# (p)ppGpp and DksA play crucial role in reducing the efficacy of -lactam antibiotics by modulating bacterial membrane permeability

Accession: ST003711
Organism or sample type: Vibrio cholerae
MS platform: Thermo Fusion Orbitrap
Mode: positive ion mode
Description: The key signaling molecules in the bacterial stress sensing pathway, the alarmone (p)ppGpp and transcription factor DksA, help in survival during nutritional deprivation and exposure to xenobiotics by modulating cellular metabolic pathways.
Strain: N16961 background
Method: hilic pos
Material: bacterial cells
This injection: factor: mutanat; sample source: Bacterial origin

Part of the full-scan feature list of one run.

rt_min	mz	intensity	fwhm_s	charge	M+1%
6.41	471.9547	1.1e4	7	-	-
6.41	157.0738	9.1e3	7	-	-
6.41	247.0479	6.7e3	27	-	-
6.44	291.1300	6.9e4	9	-	-
6.44	111.0554	5.4e4	39	-	-
6.44	484.2016	3.3e4	9	-	-
6.44	375.2239	3.2e4	18	-	-
6.44	273.2425	2.1e4	233	-	-
6.44	456.9078	1.2e4	21	-	-
6.44	347.2291	1.1e4	11	-	-
6.44	485.0701	1.1e4	14	-	-
6.44	274.1874	9.4e3	12	-	-
6.44	382.0758	6.9e3	7	-	-
6.44	360.9781	6.8e3	27	-	-
6.44	276.2535	6.2e3	46	-	-
6.44	402.9780	5.7e3	11	-	-
6.47	266.1057	4.8e4	9	-	-
6.47	441.1111	3.5e4	7	-	-
6.47	413.1644	3.5e4	9	-	-
6.47	525.2599	3.1e4	7	2	41
6.47	565.0712	1.8e4	7	-	-
6.47	472.8816	1.8e4	19	-	-
6.47	506.7827	1.8e4	12	-	-
6.47	142.9481	1.7e4	11	-	-
6.47	490.8086	1.5e4	11	-	-
6.47	256.8989	1.5e4	21	-	-
6.47	636.1084	1.5e4	7	-	-
6.47	570.8587	1.4e4	16	-	-
6.47	554.8847	1.3e4	16	-	-
6.47	417.1982	1.1e4	7	-	-
6.47	225.0402	9.8e3	28	-	-
6.47	300.2018	8.4e3	14	-	-
6.47	107.0704	8.2e3	49	-	-
6.47	293.1748	8.2e3	37	-	-
6.47	222.1125	7.6e3	49	-	-
6.47	323.0171	7.2e3	14	-	-
6.47	116.0529	5.7e3	12	-	-
6.47	490.2646	5.6e3	11	-	-
6.47	284.2948	5.6e3	32	-	-
6.47	104.1264	5.0e3	14	-	-
6.50	158.9221	6.0e4	35	-	-
6.50	528.7647	2.9e4	14	-	-
6.50	544.7387	2.6e4	14	-	-
6.50	272.8728	1.8e4	16	-	-
6.50	392.8318	1.7e4	16	-	-
6.50	556.9269	1.6e4	11	-	-
6.50	408.8059	1.6e4	18	-	-
6.50	465.0514	1.3e4	9	-	-
6.50	357.2497	1.2e4	11	-	-
6.50	540.9530	1.0e4	12	-	-
6.50	594.8830	1.0e4	9	-	-
6.50	467.0942	9.9e3	7	-	-
6.50	448.7597	9.8e3	14	-	-
6.50	175.1329	8.7e3	16	-	-
6.50	194.0326	8.5e3	23	-	-
6.50	626.7418	7.5e3	7	-	-
6.50	139.1230	6.9e3	11	-	-
6.50	434.3128	6.7e3	14	-	-
6.50	290.2690	5.5e3	35	-	-
6.53	310.8288	7.7e4	21	-	-
6.53	238.1528	3.1e4	7	-	-
6.53	446.7616	3.0e4	18	-	-
6.53	320.1454	2.3e4	7	-	-
6.53	264.0902	2.3e4	9	-	-
6.53	262.1762	1.7e4	7	-	-
6.53	566.7209	1.6e4	12	-	-
6.53	296.8530	1.4e4	14	-	-
6.53	512.7909	1.3e4	11	-	-
6.53	442.9759	1.3e4	11	-	-
6.53	290.1711	1.3e4	9	-	-
6.53	216.3588	1.3e4	7	-	-
6.53	141.1638	1.2e4	117	-	-
6.53	664.6978	1.2e4	9	-	-
6.53	578.9088	1.1e4	11	-	-
6.53	198.1602	1.1e4	7	-	-
6.53	550.7467	1.0e4	19	-	-
6.53	400.9413	8.9e3	30	-	-
6.53	680.6714	7.7e3	9	-	-
6.53	546.7369	7.4e3	7	-	-
6.53	702.6531	7.1e3	14	-	-
6.53	136.1050	7.0e3	46	-	-
6.53	648.7239	6.0e3	14	-	-
6.53	562.9345	5.6e3	11	-	-
6.53	426.8974	5.5e3	12	-	-
6.53	246.9172	5.5e3	19	-	-
6.53	376.8579	5.0e3	7	-	-
6.56	215.3287	5.2e4	7	-	-
6.56	217.0178	5.1e4	7	-	-
6.56	430.7877	4.1e4	14	-	-
6.56	278.8809	2.4e4	26	-	-
6.56	302.2075	1.7e4	7	-	-
6.56	312.8270	1.6e4	18	-	-
6.56	199.1442	1.5e4	9	-	-
6.56	468.7436	1.5e4	16	-	-
6.56	391.2844	1.1e4	81	-	-
6.56	458.9500	1.1e4	16	-	-
6.56	582.6943	1.1e4	16	-	-
6.56	384.7613	1.1e4	30	-	-
6.56	452.7697	8.6e3	19	-	-
6.56	306.3004	8.5e3	41	-	-
6.56	317.2185	7.6e3	9	-	-
6.56	484.7176	7.5e3	19	-	-
6.56	115.0754	6.0e3	37	-	-
6.56	530.7628	4.9e3	11	-	-
6.56	398.8399	4.6e3	12	-	-
6.59	197.0006	3.0e4	9	-	-
6.59	254.1613	1.6e4	7	-	-
6.59	416.9153	1.3e4	28	-	-
6.59	116.0819	8.4e3	11	-	-
6.59	592.8422	8.2e3	11	-	-
6.59	127.0633	7.2e3	32	-	-
6.59	344.9991	7.2e3	21	-	-
6.59	584.9328	5.8e3	37	-	-
6.59	83.0857	5.5e3	12	-	-
6.59	215.1255	5.1e3	7	-	-
6.59	452.3221	5.0e3	30	-	-
6.62	86.0966	6.1e4	21	-	-
6.62	176.8941	2.0e4	37	-	-
6.62	414.8138	1.7e4	21	-	-
6.62	129.1023	1.5e4	16	-	-
6.62	528.2960	1.4e4	9	-	-
6.62	672.8595	1.0e4	16	-	-
6.62	432.7859	9.1e3	12	-	-
6.62	104.9924	8.4e3	49	-	-
6.62	81.0530	7.3e3	41	-	-
6.62	248.9328	6.7e3	12	-	-
6.62	200.1758	5.0e3	9	-	-
6.62	454.8711	5.0e3	30	-	-
6.65	143.1180	3.7e4	14	-	-
6.65	215.2231	2.6e4	32	-	-
6.65	129.1388	1.3e4	12	-	-
6.65	187.1572	9.7e3	7	-	-
6.65	352.8135	7.5e3	25	-	-
6.65	187.1263	5.1e3	9	-	-
6.65	504.7204	4.6e3	9	-	-
6.67	202.1550	6.3e4	9	-	-
6.67	679.0652	2.9e4	7	-	-
6.67	325.1130	2.4e4	7	-	-
6.67	131.5176	2.3e4	9	-	-
6.67	368.7875	1.9e4	25	-	-
6.67	276.1555	1.2e4	7	-	-
6.67	570.9168	9.7e3	23	-	-
6.67	146.1652	8.5e3	26	-	-
6.67	422.7174	8.4e3	30	-	-
6.67	408.7409	8.0e3	28	-	-
6.67	438.8973	6.8e3	28	-	-
6.67	334.3035	6.4e3	35	-	-
6.67	542.6762	6.0e3	18	-	-
6.67	427.3784	6.0e3	28	-	-
6.67	480.6759	5.5e3	23	-	-
6.67	272.0177	5.0e3	18	-	-
6.67	309.2466	5.0e3	26	-	-
6.67	282.2793	4.8e3	23	-	-
6.67	172.1526	4.7e3	21	-	-
6.67	101.0962	4.6e3	21	-	-
6.70	153.0999	5.9e4	9	-	-
6.70	527.1586	3.4e4	7	-	-
6.70	487.1659	3.1e4	7	-	-
6.70	130.7202	2.4e4	9	-	-
6.70	270.8104	2.1e4	25	-	-
6.70	505.1763	1.7e4	7	-	-
6.70	199.0013	1.7e4	28	-	-
6.70	203.0811	1.5e4	10	-	-
6.70	127.1230	1.5e4	30	-	-
6.70	210.1700	1.4e4	140	-	-
6.70	173.9848	1.4e4	19	-	-
6.70	663.0912	1.4e4	7	-	-
6.70	370.7849	1.0e4	25	-	-
6.70	198.8760	1.0e4	26	-	-
6.70	316.8369	9.9e3	30	-	-
6.70	225.1962	9.6e3	48	-	-
6.70	194.1023	8.5e3	9	-	-
6.70	283.2245	8.3e3	44	-	-
6.70	217.1071	8.1e3	33	-	-
6.70	98.9755	6.9e3	28	-	-
6.70	289.2374	6.8e3	30	-	-
6.70	122.0894	6.0e3	19	-	-
6.70	99.0806	5.9e3	28	-	-
6.70	370.7667	5.4e3	23	-	-
6.70	158.0965	5.1e3	30	-	-
6.70	538.1626	5.0e3	19	-	-
6.70	133.0860	4.8e3	14	-	-
6.70	617.1926	4.8e3	14	-	-
6.70	251.2047	4.6e3	35	-	-
6.73	630.1684	6.6e4	7	1	18
6.73	196.8779	6.1e4	32	-	-
6.73	131.1037	2.6e4	9	-	-
6.73	131.0984	2.5e4	5	-	-
6.73	131.1345	2.2e4	9	-	-
6.73	131.1323	2.1e4	9	-	-
6.73	72.0445	1.9e4	9	-	-
6.73	375.2238	1.7e4	7	-	-
6.73	420.3191	1.3e4	62	-	-
6.73	406.7433	1.2e4	30	-	-
6.73	161.1285	1.1e4	14	-	-
6.73	288.7820	1.1e4	26	-	-
6.73	390.7695	9.9e3	26	-	-
6.73	203.0856	8.3e3	35	-	-
6.73	293.2335	8.3e3	25	-	-
6.73	246.1813	7.9e3	18	-	-
6.73	386.7590	7.5e3	23	-	-
6.73	308.7844	7.4e3	23	-	-
6.73	200.9966	6.3e3	26	-	-
6.73	392.7669	5.0e3	21	-	-
6.73	216.2264	5.0e3	11	-	-
6.73	464.7019	4.7e3	19	-	-
6.76	118.0994	1.6e4	9	-	-
6.76	628.3634	1.2e4	9	2	84
6.76	282.2217	7.0e3	41	-	-
6.76	309.2274	6.5e3	41	-	-
6.79	145.1084	2.8e4	7	-	-
6.79	280.0967	9.2e3	128	-	-
6.79	272.8080	8.0e3	25	-	-
6.79	328.7691	7.7e3	21	-	-
6.79	482.6736	5.3e3	25	-	-
6.79	151.0965	5.2e3	21	-	-
6.79	257.2475	5.0e3	28	-	-
6.82	155.9743	6.3e4	19	-	-
6.82	293.2880	2.8e4	122	-	-
6.82	180.9040	1.9e4	26	-	-
6.82	371.3157	1.7e4	205	-	-
6.82	252.1706	1.3e4	11	-	-
6.82	344.7431	1.2e4	21	-	-
6.82	175.1635	1.0e4	37	-	-
6.82	588.9278	7.8e3	12	-	-
6.82	360.7171	7.0e3	23	-	-
6.82	131.0816	7.0e3	16	-	-
6.82	322.7611	6.2e3	23	-	-
6.82	99.1170	5.3e3	16	-	-
6.85	193.1434	7.6e4	283	1	12
6.85	275.0463	2.2e4	7	-	-
6.85	253.0853	1.3e4	11	-	-
6.85	233.1496	1.2e4	7	-	-
6.85	71.0857	9.9e3	39	-	-
6.85	199.1692	9.6e3	33	-	-
6.85	402.2712	7.7e3	7	-	-
6.85	139.0502	6.5e3	16	-	-
6.85	313.0021	5.7e3	9	-	-
6.85	172.9564	5.3e3	12	-	-
6.85	286.2377	5.2e3	12	-	-
6.85	185.1285	4.9e3	12	-	-
6.88	86.0966	7.7e4	25	1	7
6.88	73.0843	3.4e4	37	-	-
6.88	132.1496	1.5e4	32	-	-
6.88	173.1284	1.1e4	14	-	-
6.88	259.2268	1.1e4	26	-	-
6.88	139.1482	9.9e3	16	-	-
6.88	259.0723	8.5e3	7	-	-
6.88	292.7925	7.5e3	19	-	-
6.88	354.2851	7.2e3	49	-	-
6.88	330.7665	6.9e3	18	-	-
6.88	192.0689	6.8e3	7	-	-
6.88	215.1254	6.4e3	14	-	-
6.88	99.0918	6.2e3	23	-	-
6.88	144.1496	5.8e3	32	-	-
6.88	274.2459	5.5e3	12	-	-
6.88	232.8546	5.4e3	21	-	-
6.88	302.2552	5.4e3	11	-	-
6.88	172.1445	5.4e3	7	-	-
6.88	189.0693	5.4e3	7	-	-
6.91	705.1852	7.8e4	9	1	24
6.91	128.0707	6.5e4	9	-	-
6.91	117.0911	5.7e4	230	1	9
6.91	667.2292	4.9e4	9	-	-
6.91	229.0585	2.9e4	9	-	-
6.91	267.0144	1.4e4	9	-	-
6.91	445.1201	1.1e4	49	-	-
6.91	287.2217	9.2e3	53	-	-
6.91	136.0216	8.8e3	51	-	-
6.91	169.1336	7.9e3	49	-	-
6.91	115.0868	7.2e3	42	-	-
6.91	205.0860	6.9e3	44	-	-
6.91	199.1441	6.5e3	7	-	-
6.91	226.8209	6.1e3	19	-	-
6.91	227.2231	5.9e3	30	-	-
6.91	142.0350	5.1e3	14	-	-
6.91	189.1234	4.7e3	19	-	-
6.91	416.2150	4.6e3	14	-	-
6.94	121.0860	5.8e4	136	-	-
6.94	419.3157	4.2e4	104	-	-
6.94	279.1591	4.0e4	126	-	-
6.94	163.1329	2.9e4	108	-	-
6.94	289.2738	2.0e4	110	-	-
6.94	149.0234	1.5e4	71	-	-
6.94	247.2268	1.1e4	95	-	-
6.94	306.7872	9.1e3	25	-	-
6.94	337.3143	7.8e3	46	-	-
6.94	384.6965	6.1e3	18	-	-
6.94	137.1325	5.6e3	35	-	-
6.94	109.0761	5.5e3	37	-	-
6.94	256.8339	4.6e3	9	-	-
6.97	103.0755	4.4e4	133	-	-
6.97	311.2078	2.8e4	7	-	-
6.97	249.0635	1.6e4	9	-	-
6.97	144.9275	1.4e4	23	-	-
6.97	297.2400	1.3e4	53	-	-
6.97	96.9219	1.1e4	23	-	-
6.97	101.0598	9.5e3	151	-	-
6.97	324.7585	6.8e3	14	-	-
6.97	382.6990	5.5e3	14	-	-
6.97	200.8939	5.0e3	9	-	-
7.00	324.7404	2.2e4	7	-	-
7.00	286.7845	1.9e4	26	-	-
7.00	326.7378	1.7e4	7	-	-
7.00	290.8004	1.4e4	7	-	-
7.00	398.6731	1.2e4	5	-	-
7.00	234.8339	1.2e4	26	-	-
7.00	242.7948	1.2e4	9	-	-
7.00	362.7144	9.8e3	25	-	-
7.00	292.7980	6.5e3	7	-	-
7.03	250.8078	5.3e4	11	-	-
7.03	306.7743	4.6e4	11	-	-
7.03	638.7008	4.3e4	7	-	-
7.03	350.7641	3.5e4	9	-	-
7.03	388.7200	3.5e4	9	-	-
7.03	676.6565	3.4e4	7	-	-
7.03	450.7204	3.3e4	5	-	-
7.03	308.7719	2.8e4	9	-	-
7.03	550.6764	2.8e4	7	-	-
7.03	252.8055	2.0e4	11	-	-
7.03	214.8499	1.9e4	35	-	-
7.03	168.8622	1.9e4	11	-	-
7.06	376.7879	6.2e4	9	-	-
7.06	276.8316	5.7e4	9	-	-
7.06	316.7857	5.0e4	9	-	-
7.06	476.7442	4.7e4	9	-	-
7.06	414.7439	4.0e4	7	-	-
7.06	234.8399	3.4e4	9	-	-
7.06	370.7539	2.9e4	7	-	-
7.06	636.7218	2.5e4	7	-	-
7.06	378.7860	2.5e4	7	-	-
7.06	478.7423	2.1e4	7	-	-
7.06	294.9294	2.0e4	11	-	-
7.06	278.8298	1.8e4	9	-	-
7.06	338.8319	1.7e4	7	-	-
7.06	512.7210	1.4e4	7	-	-
7.06	116.8910	1.2e4	9	-	-
7.06	357.2403	1.2e4	9	-	-
7.09	276.8680	7.8e4	7	-	-
7.09	532.8069	7.4e4	7	-	-
7.09	358.8137	6.7e4	7	-	-
7.09	412.7645	6.7e4	9	-	-
7.09	670.7189	6.4e4	7	-	-
7.09	114.8928	6.3e4	12	-	-
7.09	348.7848	6.2e4	7	-	-
7.09	474.7834	5.8e4	7	-	-
7.09	608.7186	5.1e4	7	-	-
7.09	388.8607	5.1e4	7	-	-
7.09	474.7649	5.0e4	9	-	-
7.09	271.1306	4.7e4	12	-	-
7.09	276.8505	4.5e4	7	-	-
7.09	634.7422	4.4e4	7	-	-
7.09	266.8392	4.4e4	7	-	-
7.09	304.8629	4.2e4	7	-	-
7.09	446.7618	3.9e4	7	-	-
7.09	672.6981	3.9e4	7	-	-
7.09	124.9227	3.9e4	7	-	-
7.09	376.8068	3.6e4	7	-	-
7.09	770.6748	3.4e4	7	-	-
7.09	376.8257	3.4e4	7	-	-
7.09	414.7625	3.3e4	7	-	-
7.09	634.7612	3.1e4	7	-	-
7.09	572.7422	3.0e4	7	-	-
7.09	534.7861	2.9e4	7	-	-
7.09	350.7826	2.9e4	9	-	-
7.09	194.9047	2.7e4	7	-	-
7.09	510.7416	2.7e4	7	-	-
7.09	278.8661	2.6e4	7	-	-
7.09	476.7628	2.4e4	7	-	-
7.09	268.8368	2.2e4	7	-	-
7.09	289.1412	1.9e4	11	-	-
7.09	336.8526	1.9e4	7	-	-
7.09	408.8060	1.8e4	7	-	-
7.09	512.7391	1.5e4	7	-	-
7.09	254.1265	1.4e4	7	-	-
7.12	428.7958	7.2e4	7	-	-
7.12	310.8473	6.3e4	9	-	-
7.12	432.8512	5.3e4	7	-	-
7.12	180.8716	5.0e4	9	-	-
7.12	140.9365	4.5e4	9	-	-
7.12	231.0994	3.8e4	12	-	-
7.12	294.8799	3.8e4	7	-	-
7.12	138.9195	3.2e4	9	-	-
7.12	336.8715	2.9e4	7	-	-
7.12	360.8121	2.4e4	7	-	-
7.12	483.0758	2.0e4	9	-	-
7.12	210.8727	1.9e4	7	-	-
7.12	434.8299	1.8e4	7	-	-
7.12	79.9898	1.8e4	9	-	-
7.12	414.2154	1.4e4	11	-	-
7.12	453.1674	1.2e4	11	-	-
7.12	310.9018	1.1e4	9	-	-
7.12	329.1726	1.1e4	9	-	-
7.14	470.8637	6.8e4	5	-	-
7.20	450.9761	6.9e4	5	-	-
7.20	168.9460	6.1e4	7	-	-
7.20	142.9482	5.0e4	7	-	-
7.20	438.9164	4.8e4	9	-	-
7.20	598.9693	4.3e4	21	-	-
7.23	810.9186	6.8e4	11	-	-
